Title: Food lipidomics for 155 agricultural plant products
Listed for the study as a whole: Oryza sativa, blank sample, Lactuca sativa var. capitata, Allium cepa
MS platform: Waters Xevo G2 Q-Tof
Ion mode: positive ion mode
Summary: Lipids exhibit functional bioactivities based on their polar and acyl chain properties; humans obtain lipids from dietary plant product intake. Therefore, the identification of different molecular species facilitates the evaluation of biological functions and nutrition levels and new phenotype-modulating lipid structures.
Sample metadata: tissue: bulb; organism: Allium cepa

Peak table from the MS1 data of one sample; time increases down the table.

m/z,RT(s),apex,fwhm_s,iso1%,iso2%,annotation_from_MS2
617.509,324,4.0e3,5,35,-,
577.516,324,2.9e3,7,-,-,
826.675,325,1.8e3,7,57,-,
846.619,328,1.2e3,2,-,-,
638.569,328,1.6e4,5,44,13,DG 36:2; C39H72O5 [M+NH4]+
643.526,328,2.0e3,4,34,10,
844.595,328,1.3e3,9,-,-,
1002.749,328,1.1e3,8,-,-,
621.543,329,1.1e3,4,47,-,
786.602,330,1.5e3,4,57,-,
800.614,331,4.9e3,5,52,18,
785.588,331,1.1e3,3,-,-,
858.699,332,1.5e3,5,-,-,
846.610,332,1.0e3,6,-,-,
603.534,333,1.3e3,7,-,-,
760.584,333,1.8e3,4,-,-,
391.284,333,1.6e3,11,-,-,
846.619,333,1.4e3,6,-,-,
758.564,334,1.7e3,17,35,-,
664.588,334,2.1e3,4,-,-,
640.624,337,3.4e3,4,49,13,
688.489,337,1.5e3,7,-,-,
651.654,337,9.9e2,3,-,-,
593.597,337,5.2e3,4,45,-,
828.663,338,2.0e3,4,-,-,
854.683,338,2.9e3,5,54,28,
786.596,338,1.3e3,5,-,-,
828.672,338,2.0e3,5,50,-,
594.596,339,1.1e3,2,-,-,
190.958,339,1.0e3,2,-,-,
652.624,339,1.0e3,4,39,-,
170.130,340,1.1e3,6,-,-,
915.558,340,9.8e2,6,-,-,
843.666,340,1.1e3,5,-,-,
978.754,341,1.8e3,6,-,-,
682.634,341,1.7e3,4,50,20,
149.024,341,1.0e3,7,-,-,
689.479,342,1.1e3,3,-,-,
784.578,343,1.7e3,6,-,-,
873.645,343,1.1e3,5,-,-,
816.660,343,1.2e3,3,33,-,
782.566,343,1.1e3,12,-,-,
1026.739,344,1.1e3,3,51,-,
147.933,344,1.2e3,25,-,-,
1027.765,344,1.0e3,5,-,-,
1004.766,345,8.3e3,5,55,23,
872.717,345,4.5e3,4,58,21,
1047.793,345,1.0e3,3,35,-,
784.584,345,1.5e3,10,-,-,
1021.792,345,3.4e3,4,-,-,
1006.762,346,1.7e3,4,-,-,
1046.761,346,1.1e3,2,92,-,
842.675,346,4.2e3,6,65,27,
814.629,346,3.4e3,5,52,-,
1022.816,346,1.1e3,2,53,-,
188.958,347,1.2e3,7,-,-,
847.640,347,1.0e3,5,-,-,
1051.718,347,1.0e3,2,-,-,
688.490,348,1.7e3,7,-,-,
559.471,348,9.8e3,4,38,8,
760.583,349,1.6e3,12,-,-,
679.428,350,1.5e3,3,45,-,
391.284,350,1.6e3,30,-,-,
802.630,350,2.3e3,4,60,-,
804.650,350,1.1e3,2,-,-,
830.679,350,1.2e3,2,-,-,
654.637,351,1.8e3,5,-,-,
684.651,351,1.4e3,4,-,-,
520.304,352,1.5e3,2,-,-,
804.662,352,1.1e3,5,-,-,
517.296,352,5.8e3,4,31,97,
758.222,353,1.2e3,4,67,-,
520.289,353,1.1e3,3,-,-,
760.582,354,1.1e3,16,-,-,
188.961,354,1.0e3,4,-,-,
666.635,355,9.0e3,5,38,9,
398.383,355,9.8e2,5,-,-,
861.655,356,3.6e3,6,42,-,
831.698,356,1.4e3,4,-,-,
872.654,356,1.1e3,6,-,-,
856.699,357,4.7e4,5,64,18,*OCC1OC(OC2CCC3(C)C(=CCC4C3CCC3(C)C(C(C)CCC(CC)C(C)C)CCC43)C2)C(O)C(O)C1O with * = one 18:2 acyl chain; C53H90O7 [M+NH4]+
575.494,357,1.0e3,4,-,-,
980.766,357,1.4e4,5,54,23,
997.791,357,4.9e3,5,64,26,
397.382,357,2.0e3,6,-,-,
1002.751,357,1.3e3,5,-,-,
559.471,358,2.5e3,5,-,-,
688.484,359,1.6e3,8,-,-,
726.634,359,1.3e3,6,-,-,
1038.811,360,1.0e3,4,29,-,
727.644,360,9.9e2,6,-,-,
818.682,360,1.9e3,6,41,-,
1006.781,361,1.9e4,6,65,23,
828.646,361,6.4e3,6,53,-,
688.493,361,1.3e3,3,-,-,
1023.809,362,8.2e3,6,65,26,
601.522,362,1.4e3,6,-,-,
1028.766,362,2.5e3,6,-,-,
968.774,362,1.3e3,7,58,-,
561.488,363,1.1e3,6,38,-,
1048.788,363,1.0e3,6,-,-,
1029.774,364,1.5e3,10,-,-,
668.653,366,1.2e4,5,46,10,
844.693,366,2.6e3,8,46,-,
816.650,366,9.8e2,7,75,-,
871.570,367,2.2e4,7,60,21,
832.700,370,2.6e4,6,55,14,Sitoindoside I; C51H90O7 [M+NH4]+
397.381,370,3.0e3,11,31,-,
688.497,370,1.6e3,6,-,-,
837.654,371,3.0e3,4,38,-,
1004.765,374,1.8e3,6,55,-,
577.522,374,1.3e3,9,-,-,
870.700,374,1.1e3,5,69,-,
999.807,374,6.3e3,6,64,29,
982.781,375,1.9e4,6,63,28,
863.672,375,2.2e3,6,31,-,
577.515,375,1.4e3,8,38,-,
858.715,376,2.3e4,5,55,18,C53H96NO7+
688.489,378,1.6e3,26,-,-,
710.472,378,1.1e3,10,-,-,
1008.795,379,1.9e4,6,59,22,
1025.822,379,6.1e3,6,73,-,
603.534,379,1.5e3,5,-,-,
429.371,379,1.9e3,4,-,-,
1030.776,380,2.2e3,4,71,-,
682.672,380,1.8e3,4,-,-,
870.690,380,1.3e3,7,-,-,
830.661,381,3.4e3,6,54,-,
728.647,381,1.3e3,4,42,-,
784.568,382,1.1e3,2,-,-,
1031.788,382,9.8e2,2,56,-,
682.660,382,1.2e3,4,-,-,
760.582,382,1.1e3,4,-,-,
1034.810,384,2.1e3,4,-,-,
391.282,385,1.9e3,15,-,-,
694.669,385,1.8e3,4,45,-,
784.581,386,1.1e3,3,-,-,
632.554,386,3.9e3,2,38,-,
632.560,387,3.2e3,3,-,-,
149.932,388,1.0e3,14,-,-,
872.579,390,1.0e3,6,-,-,
188.958,391,9.9e2,6,-,-,
1225.900,392,1.1e3,1,-,-,
694.632,393,1.3e3,4,-,-,
589.517,393,1.0e4,5,-,-,
712.485,393,1.0e3,2,-,-,
590.521,394,4.6e3,5,23,3,
697.686,395,1.7e3,4,-,-,
688.493,396,1.3e3,2,-,-,
147.932,396,1.1e3,15,-,-,
696.682,396,2.6e3,4,-,-,
872.580,398,1.0e3,1,-,-,
391.282,398,2.0e3,14,-,-,
190.959,401,1.0e3,9,-,-,
872.703,401,1.7e3,2,-,-,
1036.828,401,1.9e3,5,-,-,
688.486,404,1.3e3,9,-,-,
872.718,405,1.1e3,2,-,-,
147.928,405,1.5e3,1,-,-,
147.932,405,9.9e2,9,-,-,
688.496,408,1.0e3,2,-,-,
690.504,408,1.1e3,2,30,-,
603.532,409,1.2e3,2,-,-,
190.955,410,1.2e3,2,-,-,
170.130,412,1.1e3,18,-,-,
688.488,412,1.1e3,2,-,-,
688.492,414,1.8e3,4,29,-,
391.279,414,1.8e3,3,-,-,
871.580,416,1.2e3,4,-,-,
846.291,418,1.3e3,3,71,41,
190.960,419,1.2e3,6,-,-,
149.931,419,1.1e3,23,-,-,
722.663,421,1.2e3,3,62,-,
188.959,421,1.1e3,16,-,-,
391.284,421,1.9e3,27,-,-,
688.490,421,1.4e3,4,-,-,
149.023,421,1.0e3,5,-,-,
617.548,422,2.4e3,4,55,-,
147.932,422,1.3e3,18,-,-,
1064.858,423,1.3e3,5,-,-,
190.957,426,1.2e3,7,-,-,
1081.903,429,9.8e2,3,-,-,
1064.861,429,1.8e3,5,92,-,
891.725,429,9.9e2,3,-,-,
688.489,433,1.7e3,16,-,-,
883.733,433,1.3e3,4,31,-,
882.730,434,1.8e3,5,-,-,
147.931,435,9.9e2,4,-,-,
1090.867,437,1.1e3,2,-,-,
170.128,438,1.3e3,8,-,-,
1090.882,438,1.4e3,4,84,65,
147.932,441,1.1e3,5,-,-,
688.491,443,1.4e3,3,-,-,
149.024,444,1.2e3,14,-,-,
1066.881,445,1.5e3,5,85,-,
892.736,445,8.3e3,4,62,-,
933.764,445,1.6e3,3,72,-,
1067.864,446,1.0e3,2,-,-,
894.741,446,1.7e3,4,-,-,
688.487,447,1.2e3,2,-,-,
190.959,447,1.0e3,18,-,-,
693.440,448,1.1e3,1,-,-,
688.489,450,1.2e3,4,-,-,
170.130,450,1.1e3,24,-,-,
916.795,452,1.1e3,3,-,-,
1109.920,452,3.3e3,3,78,-,
1092.890,452,7.9e3,5,66,29,
630.584,453,1.1e3,2,-,-,
149.932,453,1.1e3,11,-,-,
630.578,454,1.8e3,3,-,-,
868.735,456,2.6e3,4,58,-,
690.494,458,9.9e2,2,15,-,
869.743,458,1.8e3,2,-,-,
868.746,459,2.1e3,3,-,-,
935.783,460,5.0e3,5,84,-,
894.752,461,4.0e4,5,65,20,
935.775,461,5.1e3,3,83,-,
1010.832,461,1.3e3,3,56,-,
908.772,461,1.0e3,4,-,-,
536.437,463,1.4e3,7,-,-,
149.025,463,1.0e3,11,-,-,
856.737,465,2.0e3,4,-,-,
147.933,465,1.0e3,15,-,-,
1094.908,466,5.4e3,6,68,26,
1117.892,466,1.2e3,4,-,-,
1111.933,466,2.2e3,5,71,-,
880.716,467,1.1e4,5,65,-,
863.689,467,1.5e3,4,59,25,
882.745,467,6.4e3,5,54,-,
844.723,467,1.4e3,3,56,-,
971.591,468,1.2e3,4,60,-,
844.739,468,1.8e3,6,-,-,
969.582,468,1.3e3,5,-,-,
921.747,468,2.4e3,5,77,-,
688.492,469,1.5e3,21,-,-,
766.649,470,1.1e4,4,48,18,
857.521,470,2.9e3,4,55,24,
768.706,471,9.9e2,7,-,-,
855.518,471,2.4e3,5,60,-,
1137.954,473,1.3e3,6,-,-,
1121.918,474,1.8e3,5,40,-,
870.752,475,1.9e4,6,66,23,C55H100NO6+
911.782,475,3.1e3,6,61,-,
1121.947,476,1.5e3,6,39,21,
1120.929,477,2.6e3,7,-,-,
896.769,477,9.3e4,6,61,22,TG 54:6; C57H98O6 [M+NH4]+
924.801,477,1.4e3,7,53,-,
952.792,477,1.0e3,6,40,-,
1026.875,477,9.8e2,4,-,-,
937.796,478,9.5e3,6,81,29,
901.727,478,3.6e3,6,58,21,
794.722,478,1.4e3,9,-,-,
966.815,478,1.1e3,6,73,35,
917.698,479,1.8e3,7,-,-,
688.486,481,1.1e3,4,-,-,
190.956,481,1.1e3,3,-,-,
858.753,482,3.3e3,7,63,25,
391.286,484,1.6e3,11,-,-,
884.768,484,1.2e4,5,61,15,C56H102NO6+
925.797,484,3.0e3,5,46,-,
688.489,484,1.3e3,10,-,-,
782.718,486,1.2e3,5,-,-,
846.751,487,4.1e3,5,61,-,
886.780,488,1.2e3,5,-,-,
149.930,489,1.2e3,4,-,-,
1122.944,489,2.0e3,6,-,-,
808.735,490,1.5e3,10,-,-,
877.727,491,3.0e3,5,64,26,
872.768,492,7.3e4,5,60,19,
893.690,492,1.8e3,5,74,-,
988.852,492,1.5e3,4,-,-,
913.797,492,8.1e3,6,80,-,
170.129,493,1.2e3,13,-,-,
942.820,493,1.1e3,8,77,-,
928.808,494,1.4e3,6,-,-,
898.785,496,8.6e4,5,65,23,TG 54:5; C57H100O6 [M+NH4]+
939.811,496,8.8e3,6,84,-,
903.746,496,3.5e3,5,67,16,
919.713,496,1.6e3,5,58,44,
688.476,496,1.2e3,4,-,-,
834.755,497,1.2e3,7,46,22,
912.806,497,1.1e3,7,-,-,
796.752,498,1.1e3,6,-,-,
796.741,499,1.4e3,10,52,28,
860.771,500,4.7e3,6,78,26,
902.798,500,1.3e3,9,-,-,
924.804,500,2.4e3,7,55,27,
924.794,501,1.8e3,3,-,-,
391.282,501,1.7e3,13,29,-,
926.807,501,1.4e3,5,-,-,
886.787,503,1.3e4,5,59,20,TG 53:4; C56H100O6 [M+NH4]+
928.822,503,2.2e3,5,-,-,
822.755,503,2.0e3,8,51,-,
891.740,503,1.4e3,4,34,-,
927.815,503,2.0e3,6,-,-,
848.771,508,1.3e4,5,58,20,TG 50:2; C53H98O6 [M+NH4]+
889.799,508,1.9e3,7,77,-,
915.814,511,7.3e3,5,-,-,
916.820,511,7.1e3,5,32,-,
879.744,511,3.2e3,6,68,20,
1004.892,511,1.1e3,5,-,-,
874.787,511,6.9e4,5,59,19,C55H104NO6+
990.859,512,1.1e3,6,-,-,
170.126,513,1.1e3,6,-,-,
900.802,515,4.5e4,6,67,22,
941.830,515,6.1e3,5,81,26,
836.770,516,1.3e3,8,-,-,
921.738,516,1.0e3,6,58,-,
862.785,519,3.8e3,5,-,-,
926.817,520,6.5e3,5,64,25,
863.794,520,2.3e3,6,-,-,
967.841,521,1.1e3,4,90,-,
888.803,523,5.4e3,6,-,-,
890.808,523,1.3e3,6,-,-,
929.832,523,1.1e3,8,67,-,
170.129,524,1.1e3,15,-,-,
889.806,524,3.7e3,6,-,-,
688.491,524,1.4e3,17,-,-,
149.023,524,1.0e3,16,-,-,
391.284,525,1.9e3,19,-,-,
824.772,525,1.9e3,6,65,25,
892.838,526,9.9e2,2,-,-,
914.810,527,1.1e3,2,-,-,
147.932,527,1.1e3,12,-,-,
891.818,528,1.3e3,4,-,-,
850.786,529,7.6e3,5,67,19,
892.823,529,9.9e2,5,-,-,
170.129,531,1.3e3,19,-,-,
876.802,531,1.7e4,5,67,22,TG 52:2; C55H102O6 [M+NH4]+
917.826,531,3.3e3,5,63,-,
917.835,532,2.5e3,5,86,-,
881.751,532,1.2e3,6,-,-,
943.841,537,2.3e3,7,82,36,
902.817,537,1.2e4,7,68,20,TG 54:3; C57H104O6 [M+NH4]+
944.824,537,1.2e3,3,-,-,
391.284,538,1.8e3,11,23,-,
944.841,538,1.3e3,2,-,-,
692.630,539,1.6e3,2,-,-,
692.635,540,1.6e3,4,-,-,
666.619,540,2.0e3,6,-,-,
369.351,540,1.6e3,8,-,-,
928.830,541,6.6e3,6,65,29,
969.867,541,1.3e3,6,84,-,
693.631,541,1.1e3,4,-,-,
969.857,541,1.1e3,4,-,-,
170.128,543,1.1e3,3,-,-,
190.959,544,1.0e3,6,-,-,
149.932,545,1.2e3,39,-,-,
929.836,545,2.4e3,4,-,-,
409.382,546,3.1e3,6,-,-,
410.385,547,1.1e3,3,13,-,
706.652,547,1.4e3,2,-,-,
688.473,549,1.1e3,3,-,-,
391.285,550,1.6e3,2,-,-,
149.024,550,1.0e3,15,-,-,
928.816,550,1.1e3,1,-,-,
391.283,551,1.7e3,6,-,-,
1029.008,551,1.0e3,9,-,-,
383.368,552,1.6e3,3,-,-,
680.628,552,1.9e3,4,-,-,
878.812,557,1.1e3,6,-,-,
688.492,559,1.5e3,12,-,-,
904.831,559,2.6e3,5,76,-,
190.958,559,1.1e3,3,-,-,
942.847,560,1.1e3,6,-,-,
694.648,562,1.7e4,6,50,12,C47H84NO2+
397.383,562,1.3e4,7,33,5,C29H49+
1371.273,563,1.6e3,7,97,-,
735.673,564,1.1e3,9,-,-,
831.785,565,1.1e3,2,-,-,
190.960,566,1.3e3,2,-,-,
830.770,566,1.4e3,6,-,-,
696.651,566,1.0e3,1,-,-,
688.492,567,1.4e3,8,-,-,
930.844,567,3.4e3,5,69,24,
956.858,567,1.4e3,3,-,-,
391.283,567,2.0e3,13,-,-,
695.661,569,1.6e3,1,-,-,
930.852,569,2.2e3,2,-,-,
170.130,571,1.3e3,5,-,-,
149.932,573,1.2e3,7,-,-,
409.384,574,1.8e3,5,-,-,
956.862,575,3.1e3,5,78,29,
149.934,578,1.2e3,5,-,-,
688.490,581,1.3e3,13,-,-,
188.960,584,1.0e3,29,-,-,
149.932,585,1.3e3,21,-,-,
170.130,585,1.2e3,8,18,-,
147.932,589,1.2e3,8,-,-,
696.662,591,2.0e3,5,35,-,
170.131,592,1.2e3,9,-,-,
397.383,592,3.3e3,7,-,-,
398.386,593,1.3e3,6,-,-,
147.933,594,1.0e3,3,-,-,
1056.983,595,3.2e3,6,98,41,
1057.986,595,2.9e3,4,46,-,
959.883,595,2.8e3,5,-,-,
688.490,595,1.2e3,10,-,-,
958.881,596,4.1e3,5,-,-,
688.498,601,1.2e3,2,-,-,
